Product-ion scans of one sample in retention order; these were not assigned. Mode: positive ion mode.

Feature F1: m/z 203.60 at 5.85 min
184.95 <100%> 174.94 <56%> 156.87 <27%> 161.83 <18%> 172.83 <18%> 158.88 <16%>
160.93 <14%> 147.02 <11%> 128.89 <9%> 185.93 <9%>

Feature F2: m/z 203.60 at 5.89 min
184.95 <100%> 174.94 <62%> 156.89 <24%> 161.84 <16%> 172.91 <16%> 158.89 <16%>
160.94 <15%> 146.95 <13%> 128.90 <11%> 119.90 <9%>

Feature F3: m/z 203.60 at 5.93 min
184.94 <100%> 174.95 <63%> 156.87 <29%> 158.88 <18%> 160.96 <17%> 161.86 <17%>
146.91 <16%> 172.97 <16%> 128.99 <11%> 119.88 <9%>

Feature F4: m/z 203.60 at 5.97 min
184.94 <100%> 174.93 <65%> 156.89 <30%> 161.88 <19%> 172.86 <19%> 158.89 <18%>
160.97 <17%> 147.05 <13%> 84.91 <10%> 128.90 <10%>

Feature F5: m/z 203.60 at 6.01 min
184.96 <100%> 174.93 <67%> 156.91 <32%> 161.86 <18%> 172.85 <17%> 158.90 <17%>
160.98 <14%> 146.95 <14%> 84.82 <10%> 128.89 <10%>

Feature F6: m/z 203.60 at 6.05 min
184.96 <100%> 174.95 <57%> 156.90 <25%> 161.83 <17%> 160.95 <15%> 146.96 <14%>
172.94 <14%> 158.89 <14%> 128.88 <9%> 186.02 <8%>

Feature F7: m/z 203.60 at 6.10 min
184.93 <100%> 174.92 <62%> 156.87 <27%> 161.86 <17%> 160.97 <16%> 172.85 <15%>
158.89 <15%> 146.92 <14%> 128.99 <9%> 185.91 <8%>

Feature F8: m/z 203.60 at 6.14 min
184.91 <100%> 174.93 <61%> 156.90 <29%> 161.89 <19%> 172.87 <17%> 158.92 <16%>
161.01 <16%> 146.94 <13%> 128.98 <10%> 185.88 <8%>

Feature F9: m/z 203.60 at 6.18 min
184.94 <100%> 174.90 <57%> 156.92 <25%> 160.97 <16%> 158.90 <16%> 161.87 <16%>
172.85 <16%> 146.96 <11%> 185.88 <9%> 128.96 <9%>

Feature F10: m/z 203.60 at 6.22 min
184.93 <100%> 174.94 <59%> 156.88 <26%> 161.86 <17%> 158.89 <15%> 172.90 <15%>
160.95 <14%> 146.93 <14%> 128.90 <8%> 132.96 <7%>

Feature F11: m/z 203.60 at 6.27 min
184.95 <100%> 174.94 <59%> 156.89 <28%> 161.85 <16%> 158.90 <16%> 160.97 <15%>
172.91 <15%> 146.96 <14%> 128.89 <9%> 130.96 <7%>

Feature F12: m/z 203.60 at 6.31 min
184.94 <100%> 174.94 <66%> 156.91 <28%> 172.89 <16%> 160.97 <16%> 161.88 <15%>
158.90 <14%> 146.94 <13%> 84.82 <9%> 129.00 <9%>

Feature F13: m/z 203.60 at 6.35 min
184.94 <100%> 174.92 <57%> 156.88 <30%> 172.86 <17%> 161.83 <17%> 158.88 <17%>
160.94 <14%> 147.03 <12%> 186.00 <10%> 128.89 <9%>

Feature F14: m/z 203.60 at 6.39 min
184.94 <100%> 174.94 <65%> 156.91 <26%> 160.98 <16%> 172.88 <15%> 161.86 <15%>
158.91 <14%> 147.04 <12%> 128.88 <9%> 84.85 <8%>

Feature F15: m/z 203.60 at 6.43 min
184.92 <100%> 174.95 <55%> 156.89 <27%> 161.87 <19%> 160.99 <16%> 158.89 <15%>
172.97 <13%> 147.03 <13%> 128.90 <9%> 130.88 <8%>

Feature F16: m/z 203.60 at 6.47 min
184.93 <100%> 174.93 <61%> 156.89 <26%> 172.86 <18%> 158.90 <17%> 161.88 <17%>
160.97 <14%> 146.92 <12%> 128.88 <9%> 185.96 <9%>

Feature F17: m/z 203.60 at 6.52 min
184.93 <100%> 174.96 <61%> 156.89 <29%> 172.90 <19%> 160.98 <18%> 161.86 <18%>
158.90 <14%> 146.95 <14%> 84.85 <12%> 119.96 <12%>

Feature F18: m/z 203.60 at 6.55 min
184.93 <100%> 174.94 <63%> 156.92 <30%> 172.89 <18%> 161.88 <17%> 158.91 <16%>
160.98 <16%> 146.94 <15%> 84.85 <11%> 128.91 <10%>

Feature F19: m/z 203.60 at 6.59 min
184.94 <100%> 174.92 <59%> 156.90 <29%> 161.88 <17%> 160.96 <17%> 172.98 <17%>
158.91 <16%> 146.93 <14%> 84.83 <11%> 119.87 <11%>

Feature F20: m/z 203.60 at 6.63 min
184.93 <100%> 174.96 <68%> 156.89 <28%> 161.00 <19%> 172.89 <18%> 147.02 <16%>
161.90 <16%> 158.91 <14%> 128.88 <11%> 84.82 <10%>

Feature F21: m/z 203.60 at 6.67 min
184.95 <100%> 174.94 <69%> 156.90 <29%> 160.96 <19%> 172.88 <18%> 158.90 <16%>
146.95 <16%> 161.86 <16%> 84.84 <11%> 185.94 <11%>

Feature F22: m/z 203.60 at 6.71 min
184.97 <100%> 174.94 <73%> 156.86 <27%> 172.86 <20%> 160.96 <19%> 161.86 <19%>
158.90 <16%> 146.95 <16%> 128.89 <11%> 84.84 <10%>

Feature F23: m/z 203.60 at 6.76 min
184.95 <100%> 174.95 <74%> 156.89 <28%> 160.97 <19%> 146.94 <19%> 161.87 <18%>
158.88 <16%> 172.90 <14%> 128.93 <9%> 132.95 <9%>

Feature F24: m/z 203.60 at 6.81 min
184.93 <100%> 174.94 <65%> 156.89 <29%> 160.97 <18%> 161.87 <16%> 172.91 <16%>
146.92 <16%> 158.91 <15%> 185.92 <10%> 128.98 <9%>

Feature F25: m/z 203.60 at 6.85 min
184.95 <100%> 174.94 <60%> 156.86 <27%> 161.86 <20%> 172.83 <17%> 158.91 <16%>
160.96 <15%> 146.93 <13%> 130.86 <8%> 185.92 <8%>

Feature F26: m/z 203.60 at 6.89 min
184.94 <100%> 174.93 <60%> 156.90 <29%> 160.98 <18%> 172.87 <18%> 161.88 <17%>
158.91 <16%> 146.92 <15%> 186.00 <10%> 128.90 <9%>

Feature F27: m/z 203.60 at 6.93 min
184.95 <100%> 174.94 <71%> 156.91 <29%> 172.87 <18%> 160.98 <18%> 158.91 <17%>
161.88 <17%> 146.95 <15%> 128.89 <11%> 119.88 <9%>

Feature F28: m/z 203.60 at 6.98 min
184.95 <100%> 174.93 <61%> 156.91 <28%> 160.98 <18%> 161.88 <17%> 158.89 <16%>
146.94 <15%> 172.89 <15%> 128.90 <10%> 185.92 <9%>

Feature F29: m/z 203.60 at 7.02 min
184.94 <100%> 174.93 <57%> 156.90 <26%> 172.89 <20%> 160.97 <16%> 161.89 <15%>
146.96 <14%> 158.89 <13%> 119.89 <10%> 128.97 <9%>

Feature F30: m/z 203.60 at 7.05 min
184.95 <100%> 174.96 <68%> 156.89 <27%> 172.91 <19%> 160.96 <19%> 158.89 <17%>
146.92 <16%> 161.88 <16%> 84.85 <12%> 128.90 <11%>

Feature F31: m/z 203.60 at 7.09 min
184.94 <100%> 174.92 <59%> 156.91 <28%> 161.89 <19%> 160.97 <19%> 172.86 <18%>
158.96 <15%> 146.98 <15%> 84.81 <12%> 185.92 <12%>

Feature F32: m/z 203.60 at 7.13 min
184.92 <100%> 174.94 <60%> 156.91 <30%> 161.00 <17%> 146.91 <17%> 161.89 <17%>
172.85 <16%> 158.93 <16%> 84.83 <10%> 128.88 <9%>

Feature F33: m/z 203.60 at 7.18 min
184.95 <100%> 174.94 <66%> 156.90 <27%> 161.87 <18%> 160.98 <18%> 172.88 <16%>
146.94 <15%> 159.00 <15%> 84.82 <10%> 128.86 <10%>

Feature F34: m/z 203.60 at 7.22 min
184.93 <100%> 174.93 <65%> 156.90 <29%> 161.88 <21%> 172.87 <18%> 160.97 <17%>
158.91 <16%> 146.93 <15%> 185.90 <10%> 128.90 <10%>

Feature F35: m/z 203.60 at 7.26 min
184.96 <100%> 174.91 <57%> 156.91 <25%> 160.96 <16%> 161.86 <16%> 158.88 <16%>
172.86 <16%> 146.95 <11%> 128.87 <9%> 185.91 <8%>

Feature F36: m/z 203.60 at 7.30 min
184.93 <100%> 174.93 <62%> 156.89 <27%> 161.89 <18%> 160.99 <17%> 172.88 <16%>
158.91 <16%> 146.94 <14%> 128.90 <11%> 84.91 <9%>

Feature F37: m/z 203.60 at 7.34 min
184.93 <100%> 174.93 <59%> 156.90 <27%> 172.89 <17%> 160.98 <17%> 161.87 <17%>
158.89 <15%> 147.02 <13%> 128.91 <10%> 186.01 <10%>

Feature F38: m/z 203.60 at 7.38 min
184.94 <100%> 174.96 <62%> 156.90 <27%> 161.86 <17%> 172.91 <16%> 160.98 <15%>
158.90 <15%> 147.02 <14%> 128.92 <9%> 186.01 <8%>

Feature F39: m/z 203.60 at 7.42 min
184.97 <100%> 174.94 <60%> 156.88 <27%> 161.84 <18%> 160.94 <17%> 158.87 <16%>
172.86 <16%> 146.95 <13%> 128.88 <8%> 84.94 <8%>

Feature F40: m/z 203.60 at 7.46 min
184.94 <100%> 174.95 <65%> 156.88 <29%> 161.84 <18%> 158.99 <17%> 160.96 <16%>
146.94 <14%> 172.87 <14%> 185.93 <9%> 132.93 <8%>

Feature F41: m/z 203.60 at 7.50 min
184.94 <100%> 174.93 <55%> 156.87 <26%> 161.86 <19%> 172.86 <15%> 160.97 <14%>
158.91 <14%> 146.93 <12%> 128.89 <9%> 185.90 <8%>

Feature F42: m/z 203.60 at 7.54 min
184.92 <100%> 174.93 <52%> 156.89 <27%> 161.88 <17%> 158.89 <16%> 160.96 <15%>
172.84 <14%> 146.93 <13%> 128.96 <8%> 186.01 <8%>

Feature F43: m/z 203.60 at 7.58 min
184.94 <100%> 174.93 <58%> 156.90 <26%> 161.86 <17%> 172.86 <17%> 158.90 <15%>
161.00 <14%> 147.02 <12%> 186.00 <8%> 130.88 <7%>

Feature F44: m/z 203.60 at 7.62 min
184.93 <100%> 174.93 <66%> 156.92 <26%> 172.89 <21%> 160.98 <18%> 161.88 <18%>
158.92 <14%> 146.98 <14%> 119.85 <11%> 128.88 <10%>

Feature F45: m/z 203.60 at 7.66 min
184.93 <100%> 174.94 <63%> 156.89 <29%> 161.88 <19%> 172.88 <17%> 158.92 <16%>
146.92 <15%> 160.97 <14%> 128.91 <9%> 130.94 <8%>

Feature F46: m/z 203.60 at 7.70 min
184.95 <100%> 174.95 <65%> 156.90 <25%> 172.89 <19%> 160.97 <17%> 161.87 <16%>
158.88 <15%> 146.94 <15%> 119.87 <10%> 84.92 <10%>

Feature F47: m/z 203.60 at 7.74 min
184.93 <100%> 174.94 <76%> 156.90 <30%> 160.99 <19%> 172.90 <17%> 146.96 <17%>
161.89 <17%> 158.92 <17%> 84.85 <9%> 128.90 <9%>

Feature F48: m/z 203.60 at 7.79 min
184.93 <100%> 174.95 <59%> 156.87 <26%> 160.99 <15%> 146.92 <15%> 158.91 <15%>
172.91 <15%> 161.90 <14%> 128.97 <9%> 185.88 <8%>

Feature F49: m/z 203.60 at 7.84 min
184.94 <100%> 174.96 <63%> 156.88 <26%> 172.93 <19%> 161.86 <17%> 160.97 <16%>
158.90 <14%> 146.93 <14%> 119.98 <13%> 84.84 <12%>

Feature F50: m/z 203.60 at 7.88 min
184.94 <100%> 174.93 <73%> 156.89 <30%> 161.00 <18%> 161.87 <16%> 158.92 <16%>
172.86 <16%> 146.94 <15%> 128.92 <10%> 132.91 <9%>

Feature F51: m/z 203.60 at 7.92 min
184.94 <100%> 174.92 <59%> 156.90 <26%> 172.89 <16%> 161.86 <16%> 158.90 <15%>
160.97 <15%> 146.98 <14%> 186.00 <9%> 84.91 <9%>

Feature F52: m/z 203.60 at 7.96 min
184.95 <100%> 174.95 <74%> 156.90 <26%> 160.96 <20%> 146.94 <18%> 158.89 <16%>
161.87 <16%> 172.89 <16%> 84.85 <10%> 119.87 <10%>

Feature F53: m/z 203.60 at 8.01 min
184.95 <100%> 174.92 <64%> 156.88 <28%> 172.97 <18%> 160.94 <18%> 161.87 <18%>
158.88 <16%> 146.94 <16%> 128.98 <10%> 185.92 <10%>

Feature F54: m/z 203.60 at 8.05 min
184.94 <100%> 174.95 <62%> 156.92 <27%> 161.88 <18%> 160.95 <18%> 172.90 <17%>
158.90 <17%> 146.93 <14%> 84.94 <10%> 120.00 <10%>

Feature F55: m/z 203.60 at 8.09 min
184.97 <100%> 174.96 <67%> 156.89 <27%> 160.96 <17%> 172.89 <17%> 146.95 <16%>
161.88 <16%> 158.89 <14%> 84.91 <11%> 119.88 <11%>

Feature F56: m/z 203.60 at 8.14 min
184.95 <100%> 174.94 <76%> 156.91 <28%> 160.94 <21%> 172.90 <19%> 147.03 <18%>
161.88 <17%> 158.91 <15%> 119.87 <14%> 84.91 <12%>

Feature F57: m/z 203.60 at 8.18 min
184.94 <100%> 174.93 <63%> 156.90 <29%> 161.85 <18%> 160.95 <18%> 158.90 <16%>
146.95 <16%> 172.87 <14%> 186.00 <10%> 128.91 <9%>

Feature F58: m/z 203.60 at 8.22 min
184.94 <100%> 174.93 <62%> 156.90 <26%> 161.87 <18%> 172.89 <16%> 158.92 <16%>
146.93 <16%> 160.98 <16%> 132.92 <9%> 128.88 <8%>

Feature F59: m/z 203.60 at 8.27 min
184.94 <100%> 174.92 <54%> 156.88 <26%> 158.88 <17%> 161.85 <17%> 160.96 <15%>
172.86 <15%> 147.03 <13%> 186.01 <8%> 128.90 <8%>

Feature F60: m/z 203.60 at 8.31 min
184.96 <100%> 174.95 <57%> 156.90 <25%> 158.88 <17%> 160.96 <16%> 161.85 <16%>
172.89 <15%> 146.95 <13%> 186.03 <9%> 128.97 <7%>

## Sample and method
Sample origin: Hirudo medicinalis
Mass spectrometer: LTQ FT
Material: P cell in ganglion
Method: targeted MS/MS
Title: Leech Ganglia small metabolites nanoDESI-MS/MS and Standards
MassIVE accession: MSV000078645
